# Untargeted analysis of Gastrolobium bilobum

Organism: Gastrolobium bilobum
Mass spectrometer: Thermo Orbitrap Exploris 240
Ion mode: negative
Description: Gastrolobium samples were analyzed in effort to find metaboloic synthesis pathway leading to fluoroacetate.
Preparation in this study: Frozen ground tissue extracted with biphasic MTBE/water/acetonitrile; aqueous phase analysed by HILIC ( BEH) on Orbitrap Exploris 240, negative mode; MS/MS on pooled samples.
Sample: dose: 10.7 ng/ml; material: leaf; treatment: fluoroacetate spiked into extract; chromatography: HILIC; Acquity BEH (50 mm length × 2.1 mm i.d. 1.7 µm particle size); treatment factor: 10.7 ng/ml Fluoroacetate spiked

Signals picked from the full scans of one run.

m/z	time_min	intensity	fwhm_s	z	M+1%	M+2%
143.952	2.27	6.7e4	2	-	-	-
175.942	2.27	6.2e4	3	-	-	-
168.981	2.28	5.2e5	2	-	-	-
267.953	2.28	9.4e4	2	-	-	-
198.918	2.28	6.5e4	5	-	-	-
554.788	2.28	5.3e4	2	-	-	-
263.017	2.28	1.3e5	2	-	-	-
532.841	2.28	1.3e5	2	-	-	-
283.903	2.28	1.1e5	1	-	-	-
231.995	2.28	1.0e5	1	-	-	-
200.986	2.28	8.5e4	3	-	-	-
68.996	2.28	8.3e4	1	-	-	-
510.859	2.28	2.2e5	2	-	-	-
289.869	2.28	1.9e5	2	1	31	-
68.002	2.28	1.5e5	1	-	-	-
78.959	2.28	1.5e5	1	-	-	-
542.797	2.28	1.3e5	2	-	-	-
224.804	2.28	1.2e5	4	-	-	-
328.968	2.28	7.7e4	2	-	-	-
604.776	2.28	5.9e4	1	-	-	-
80.002	2.28	5.8e4	3	-	-	-
178.815	2.28	4.9e4	3	-	-	-
142.975	2.28	3.9e5	2	-	-	-
488.877	2.29	3.2e5	1	-	-	-
196.895	2.29	3.0e5	2	-	-	-
387.010	2.29	1.2e5	2	-	-	-
608.836	2.29	8.6e4	2	-	-	-
706.813	2.29	8.3e4	1	-	-	-
178.940	2.29	7.5e4	1	-	-	-
158.925	2.29	7.2e4	2	-	-	-
668.816	2.29	6.8e4	1	-	-	-
662.755	2.29	5.4e4	1	-	-	-
232.764	2.29	2.1e5	2	-	-	-
586.853	2.29	1.2e5	1	-	-	-
446.821	2.29	8.4e4	3	-	-	-
439.818	2.29	6.9e4	1	-	-	-
230.007	2.29	5.9e4	2	-	-	-
586.807	2.29	5.0e4	2	-	-	-
314.905	2.29	5.0e5	3	-	-	-
230.766	2.29	1.3e5	2	-	-	-
132.030	2.29	9.0e4	2	-	-	-
695.775	2.29	7.5e4	2	-	-	-
226.801	2.29	6.6e4	5	-	-	-
684.784	2.29	5.9e4	1	-	-	-
98.974	2.29	5.3e4	2	-	-	-
193.024	2.29	4.8e4	2	-	-	-
335.875	2.29	2.8e5	2	-	-	-
387.846	2.29	1.5e5	2	-	-	-
234.761	2.29	1.2e5	2	-	-	-
207.015	2.29	1.1e5	2	-	-	-
227.060	2.29	8.3e4	2	-	-	-
243.864	2.29	6.6e4	2	-	-	-
646.786	2.29	6.4e4	2	-	-	-
260.959	2.30	3.7e5	3	-	-	-
619.826	2.30	6.5e4	2	-	-	-
346.843	2.30	1.3e5	3	-	-	-
460.946	2.30	1.1e5	2	-	-	-
235.903	2.30	5.8e4	2	-	-	-
210.962	2.30	5.7e5	3	-	-	-
444.820	2.30	2.2e5	2	-	-	-
238.898	2.30	1.0e5	2	-	-	-
348.843	2.30	6.1e4	3	-	-	-
236.759	2.30	5.6e4	2	-	-	-
388.875	2.30	4.8e4	2	-	-	-
564.778	2.30	8.4e4	2	-	-	-
466.801	2.30	7.5e4	2	-	-	-
630.818	2.30	6.7e4	2	-	-	-
193.908	2.30	5.4e4	2	-	-	-
336.888	2.31	1.5e5	3	-	-	-
597.798	2.31	6.2e4	2	-	-	-
291.037	2.31	5.0e4	3	-	-	-
317.010	2.31	3.6e5	2	-	-	-
331.984	2.31	2.1e5	2	-	-	-
173.009	2.31	1.5e5	4	-	-	-
111.009	2.31	7.8e4	3	-	-	-
296.872	2.31	6.6e4	4	-	-	-
135.030	2.31	6.3e4	4	-	-	-
246.988	2.31	5.8e4	7	-	-	-
294.871	2.31	1.5e5	3	-	-	-
138.860	2.31	1.2e5	5	-	-	-
196.976	2.31	1.2e5	3	-	-	-
132.865	2.31	5.2e4	6	-	-	-
390.871	2.31	3.2e5	3	-	-	-
227.937	2.31	2.2e5	2	-	-	-
159.965	2.31	1.4e5	2	-	-	-
143.952	2.31	5.8e4	3	-	-	-
220.962	2.31	4.7e4	7	-	-	-
273.942	2.32	1.9e5	2	-	-	-
249.942	2.32	1.2e5	2	-	-	-
363.876	2.32	9.7e4	3	-	-	-
157.931	2.32	7.9e4	1	-	-	-
360.881	2.32	4.8e4	3	-	-	-
93.008	2.32	5.3e5	6	-	-	-
375.052	2.32	3.3e5	4	-	-	-
188.942	2.32	1.7e5	2	1	19	-
203.937	2.32	8.9e4	2	-	-	-
186.934	2.32	6.8e4	2	-	-	-
233.930	2.32	3.4e5	2	-	-	-
325.078	2.32	2.4e5	2	-	-	-
305.049	2.32	1.7e5	3	-	-	-
68.996	2.32	8.9e4	1	-	-	-
355.046	2.32	8.7e4	2	-	-	-
149.046	2.32	6.5e4	1	-	-	-
175.942	2.32	5.6e4	2	-	-	-
146.035	2.32	5.6e4	6	-	-	-
368.825	2.32	5.2e4	3	-	-	-
255.055	2.32	4.6e4	2	-	-	-
80.002	2.32	4.6e4	2	-	-	-
362.875	2.32	3.6e5	3	-	-	-
316.853	2.32	7.8e4	4	-	-	-
245.976	2.32	4.8e4	3	-	-	-
89.024	2.33	5.8e5	12	-	-	-
408.881	2.33	6.6e4	3	-	-	-
252.973	2.33	6.6e4	3	-	-	-
189.940	2.33	6.0e4	3	-	-	-
383.120	2.33	1.7e5	2	-	-	-
254.052	2.33	4.3e5	3	-	-	-
299.919	2.33	1.3e5	3	-	-	-
305.885	2.33	6.3e4	3	-	-	-
193.060	2.33	5.3e4	2	-	-	-
264.882	2.33	9.3e4	3	-	-	-
203.020	2.34	4.9e5	2	1	11	-
68.996	2.34	9.8e4	1	-	-	-
254.015	2.34	8.1e4	2	-	-	-
192.059	2.34	2.8e5	3	-	-	-
248.922	2.34	1.1e5	2	-	-	-
182.978	2.34	1.1e5	10	-	-	-
318.854	2.34	4.8e4	4	-	-	-
173.104	2.35	1.3e5	1	-	-	-
68.996	2.35	1.0e5	1	-	-	-
146.939	2.35	2.5e5	3	-	-	-
226.996	2.35	5.3e4	2	-	-	-
288.955	2.35	5.3e4	3	-	-	-
242.900	2.35	7.3e4	3	-	-	-
80.002	2.35	6.5e4	1	-	-	-
276.034	2.35	5.6e4	1	-	-	-
332.869	2.36	5.9e4	3	-	-	-
266.882	2.36	8.1e4	5	-	-	-
200.890	2.36	6.4e4	2	-	-	-
227.061	2.36	5.4e4	3	-	-	-
68.996	2.36	1.1e5	1	-	-	-
100.904	2.36	6.6e4	1	-	-	-
311.169	2.36	5.2e4	4	-	-	-
346.825	2.37	7.0e4	2	-	-	-
132.935	2.37	5.5e4	1	-	-	-
338.859	2.37	2.5e5	2	-	-	-
196.922	2.37	8.3e4	1	-	-	-
492.781	2.37	6.3e4	1	-	-	-
390.841	2.37	5.0e4	1	-	-	-
342.855	2.37	4.6e5	1	1	10	30
148.919	2.37	3.9e5	1	-	-	-
102.934	2.37	2.2e5	1	-	-	-
130.940	2.37	1.3e5	1	-	-	-
104.929	2.37	9.4e4	2	-	-	-
490.785	2.37	8.8e4	1	-	-	-
410.842	2.37	5.7e4	2	-	-	-
351.867	2.37	5.2e4	2	-	-	-
184.890	2.37	4.8e4	1	-	-	-
414.812	2.37	4.6e4	3	-	-	-
340.860	2.37	5.2e5	1	-	-	-
148.939	2.37	2.9e5	1	-	-	-
235.926	2.37	1.5e5	1	-	-	-
100.905	2.37	8.6e4	1	-	-	-
408.846	2.37	8.1e4	2	-	-	-
150.916	2.37	6.6e4	1	-	-	-
486.790	2.37	6.1e4	1	-	-	-
359.845	2.37	5.6e4	1	-	-	-
198.895	2.38	1.3e5	3	-	-	-
150.934	2.38	1.0e5	2	-	-	-
488.788	2.38	9.9e4	2	-	-	-
209.919	2.38	9.3e4	2	-	-	-
162.893	2.38	7.4e4	2	-	-	-
357.850	2.38	5.2e4	1	-	-	-
388.841	2.38	5.2e4	5	-	-	-
285.908	2.38	4.9e4	1	-	-	-
348.821	2.38	5.5e4	2	-	-	-
260.916	2.38	1.2e5	4	-	-	-
262.912	2.38	6.1e4	3	-	-	-
344.825	2.38	5.5e4	5	-	-	-
182.978	2.39	1.3e5	4	-	-	-
328.904	2.39	7.3e4	5	-	-	-
100.905	2.39	5.9e4	1	-	-	-
161.885	2.39	8.1e4	5	-	-	-
159.887	2.39	1.3e5	6	-	-	-
212.882	2.39	5.7e4	2	-	-	-
406.847	2.39	6.0e4	2	-	-	-
68.996	2.40	1.1e5	2	-	-	-
320.887	2.40	4.7e4	2	-	-	-
91.001	2.40	3.4e5	1	-	-	-
232.945	2.40	6.4e4	4	-	-	-
192.060	2.41	1.4e5	5	-	-	-
216.928	2.41	5.3e4	3	-	-	-
240.871	2.41	5.0e4	7	-	-	-
68.996	2.41	1.1e5	1	-	-	-
165.040	2.41	6.0e4	3	-	-	-
133.014	2.41	5.1e5	3	-	-	-
164.929	2.41	4.9e4	1	-	-	-
132.992	2.42	5.5e5	20	-	-	-
164.957	2.42	1.1e5	5	-	-	-
155.874	2.42	8.5e4	4	-	-	-
229.009	2.42	7.1e4	2	-	-	-
294.871	2.42	4.6e4	3	-	-	-
235.926	2.42	4.8e5	1	-	-	-
91.000	2.42	3.6e5	4	-	-	-
242.900	2.42	5.1e4	6	-	-	-
332.869	2.43	8.0e4	5	-	-	-
229.937	2.43	1.7e5	1	-	-	-
233.930	2.43	9.0e4	1	-	-	-
210.884	2.43	9.0e4	4	-	-	-
349.867	2.43	6.6e4	1	-	-	-
248.960	2.43	4.7e4	4	-	-	-
91.000	2.43	3.5e5	3	-	-	-
68.996	2.43	1.1e5	1	-	-	-
234.761	2.43	7.6e4	5	-	-	-
276.034	2.43	6.7e4	3	-	-	-
259.044	2.43	5.3e4	4	-	-	-
232.764	2.44	1.2e5	4	-	-	-
142.897	2.44	8.3e4	4	-	-	-
102.902	2.44	4.7e4	3	-	-	-
132.992	2.44	6.0e5	1	-	-	-
136.863	2.44	5.5e5	5	-	-	-
230.766	2.44	7.5e4	4	-	-	-
91.024	2.44	6.8e4	2	-	-	-
394.891	2.44	6.5e4	4	-	-	-
157.872	2.44	6.2e4	4	-	-	-
182.997	2.44	1.2e5	8	-	-	-
326.903	2.44	1.1e5	5	-	-	-
264.882	2.44	1.1e5	5	-	-	-
80.002	2.44	5.2e4	6	-	-	-
196.894	2.45	1.3e5	5	-	-	-
100.905	2.45	6.6e4	4	-	-	-
93.008	2.45	5.1e5	19	-	-	-
145.942	2.45	7.1e4	3	-	-	-
128.960	2.45	5.7e4	5	-	-	-
242.944	2.45	4.6e4	4	-	-	-
259.022	2.46	6.5e4	2	-	-	-
108.936	2.46	6.3e4	4	-	-	-
144.894	2.46	5.7e4	4	-	-	-
310.887	2.46	4.8e4	5	-	-	-
189.932	2.46	1.9e5	2	-	-	-
227.056	2.46	5.6e5	1	-	-	-
404.846	2.46	8.7e4	2	-	-	-
197.963	2.46	1.1e5	3	-	-	-
410.812	2.46	6.0e4	4	-	-	-
232.939	2.46	4.7e4	1	-	-	-
129.976	2.47	9.6e4	2	-	-	-
342.825	2.47	6.1e4	3	-	-	-
335.862	2.47	5.9e4	3	-	-	-
168.989	2.47	6.1e4	3	-	-	-
146.966	2.47	4.0e5	5	-	-	-
386.841	2.47	1.6e5	2	-	-	-
472.834	2.47	6.2e4	4	-	-	-
482.789	2.47	4.9e4	1	-	-	-
258.916	2.47	2.3e5	5	-	-	-
182.978	2.47	1.6e5	7	-	-	-
320.887	2.47	7.4e4	2	-	-	-
228.979	2.47	7.3e4	10	-	-	-
183.003	2.47	5.6e4	10	-	-	-
182.980	2.48	1.4e5	6	-	-	-
102.949	2.48	2.0e5	3	-	-	-
182.975	2.48	6.3e4	4	-	-	-
197.890	2.48	3.8e5	2	-	-	-
170.871	2.48	3.4e5	2	-	-	-
144.943	2.48	7.5e4	8	-	-	-
153.900	2.48	6.2e4	2	-	-	-
160.893	2.48	5.5e4	2	-	-	-
178.904	2.48	5.0e4	1	-	-	-
349.867	2.48	4.8e4	3	-	-	-
180.900	2.48	5.7e5	2	-	-	-
207.919	2.48	4.3e5	1	-	-	-
326.830	2.48	1.6e5	1	-	-	-
120.032	2.48	1.6e5	2	-	-	-
199.887	2.48	1.2e5	2	-	-	-
126.881	2.48	9.4e4	1	-	-	-
163.929	2.48	8.1e4	2	-	-	-
191.932	2.48	7.8e4	3	-	-	-
334.864	2.48	6.7e4	2	-	-	-
210.950	2.48	6.0e4	1	-	-	-
214.880	2.48	4.9e4	2	-	-	-
136.910	2.48	2.2e5	1	-	-	-
182.897	2.48	1.8e5	2	-	-	-
354.891	2.48	1.2e5	1	-	-	-
285.909	2.48	1.0e5	1	-	-	-
227.059	2.48	7.1e4	1	-	-	-
206.973	2.48	7.1e4	2	-	-	-
187.889	2.48	6.8e4	3	-	-	-
246.960	2.48	5.3e4	1	-	-	-
156.895	2.48	5.3e4	1	-	-	-
128.878	2.48	5.2e4	3	-	-	-
186.888	2.48	4.9e4	1	-	-	-
178.978	2.48	4.6e4	1	-	-	-
353.849	2.48	4.6e4	1	-	-	-
336.859	2.49	4.7e5	2	1	11	-
294.880	2.49	3.4e5	1	1	19	48
235.926	2.49	2.9e5	1	-	-	-
289.949	2.49	2.6e5	1	1	26	22
226.966	2.49	2.2e5	1	-	-	-
321.899	2.49	2.1e5	1	-	-	-
130.984	2.49	1.5e5	1	-	-	-
302.914	2.49	1.3e5	1	-	-	-
142.897	2.49	9.7e4	2	-	-	-
225.897	2.49	9.3e4	1	-	-	-
100.905	2.49	8.8e4	1	-	-	-
188.888	2.49	6.3e4	2	-	-	-
387.941	2.49	6.2e4	1	-	-	-
288.937	2.49	6.1e4	1	-	-	-
303.912	2.49	5.9e4	1	-	-	-
328.827	2.49	5.9e4	1	-	-	-
335.891	2.49	5.0e4	1	-	-	-
184.890	2.49	4.7e4	1	-	-	-
98.907	2.49	2.2e5	1	-	-	-
418.889	2.49	1.5e5	1	-	-	-
386.939	2.49	8.9e4	1	-	-	-
450.839	2.49	8.7e4	1	-	-	-
175.969	2.49	8.7e4	1	-	-	-
340.946	2.49	8.3e4	1	-	-	-
372.897	2.49	8.0e4	1	-	-	-
419.890	2.49	7.6e4	1	-	-	-
420.888	2.49	6.5e4	1	-	-	-
192.890	2.49	5.5e4	1	-	-	-
486.877	2.49	4.8e4	1	-	-	-
172.868	2.49	2.0e5	2	-	-	-
190.888	2.49	7.9e4	2	-	-	-
138.907	2.49	7.4e4	2	-	-	-
162.893	2.49	6.5e4	2	-	-	-
275.880	2.49	4.6e4	1	-	-	-
187.861	2.49	1.3e5	2	-	-	-
160.842	2.49	7.6e4	2	-	-	-
227.055	2.49	6.7e4	4	-	-	-
162.839	2.49	6.1e4	2	-	-	-
232.932	2.50	3.6e5	1	-	-	-
187.942	2.50	3.5e5	1	-	-	-
346.978	2.50	2.0e5	2	-	-	-
196.885	2.50	1.9e5	2	-	-	-
97.959	2.50	1.6e5	1	-	-	-
230.982	2.50	5.8e5	1	-	-	-
176.917	2.50	3.0e5	1	-	-	-
346.814	2.50	2.9e5	1	-	-	-
314.864	2.50	2.4e5	1	-	-	-
229.937	2.50	2.0e5	1	-	-	-
237.888	2.50	1.9e5	1	-	-	-
98.964	2.50	1.6e5	1	-	-	-
254.895	2.50	1.5e5	1	-	-	-
198.919	2.50	1.3e5	1	-	-	-
210.940	2.50	9.1e4	2	-	-	-
294.852	2.50	7.8e4	1	-	-	-
233.930	2.50	7.8e4	1	-	-	-
390.870	2.50	4.7e4	1	-	-	-
289.024	2.51	3.1e5	1	-	-	-
262.902	2.51	1.1e5	1	-	-	-
314.877	2.51	9.7e4	1	-	-	-
196.856	2.51	9.4e4	1	-	-	-
138.860	2.51	8.5e4	3	-	-	-
200.986	2.51	6.1e4	1	-	-	-
316.861	2.51	5.9e4	1	-	-	-
191.020	2.51	5.2e5	1	-	-	-
320.828	2.51	4.6e5	1	-	-	-
318.827	2.51	3.0e5	1	-	-	-
216.909	2.51	2.0e5	1	-	-	-
322.830	2.51	1.7e5	1	-	-	-
319.828	2.51	1.6e5	1	-	-	-
66.010	2.51	1.3e5	1	-	-	-
316.827	2.51	1.3e5	1	-	-	-
248.847	2.51	6.0e4	1	-	-	-
136.863	2.51	4.1e5	18	-	-	-
218.965	2.51	2.1e5	3	-	-	-
362.827	2.51	6.1e4	1	-	-	-
226.918	2.51	5.4e4	1	-	-	-
164.935	2.51	5.0e4	2	-	-	-
79.018	2.51	4.7e4	3	-	-	-
87.009	2.51	1.2e5	30	-	-	-
220.962	2.51	8.9e4	2	-	-	-
310.865	2.51	8.2e4	2	-	-	-
342.815	2.51	7.7e4	2	-	-	-
226.801	2.51	4.9e4	5	-	-	-
160.842	2.52	1.1e5	2	-	-	-
187.861	2.52	1.8e5	4	-	-	-
189.858	2.52	1.3e5	3	-	-	-
162.839	2.52	1.3e5	5	-	-	-
264.872	2.52	9.1e4	1	-	-	-
272.959	2.52	7.2e4	2	-	-	-
191.932	2.52	6.1e4	1	-	-	-
224.909	2.53	1.2e5	4	-	-	-
304.909	2.53	3.1e5	3	-	-	-
321.899	2.53	4.7e4	2	-	-	-
349.867	2.53	6.3e4	3	-	-	-
226.966	2.54	7.9e4	5	-	-	-
230.766	2.54	5.8e4	4	-	-	-
132.992	2.54	6.1e5	1	-	-	-
338.860	2.54	6.1e4	4	-	-	-
306.907	2.54	5.2e4	4	-	-	-
375.052	2.54	4.9e4	3	-	-	-
232.764	2.55	6.7e4	9	-	-	-
482.789	2.55	5.4e4	2	-	-	-
404.846	2.55	8.4e4	3	-	-	-
305.910	2.55	6.6e4	3	-	-	-
337.861	2.55	5.7e4	5	-	-	-
353.849	2.55	5.5e4	6	-	-	-
196.894	2.56	7.1e4	3	-	-	-
164.957	2.56	4.6e4	1	-	-	-
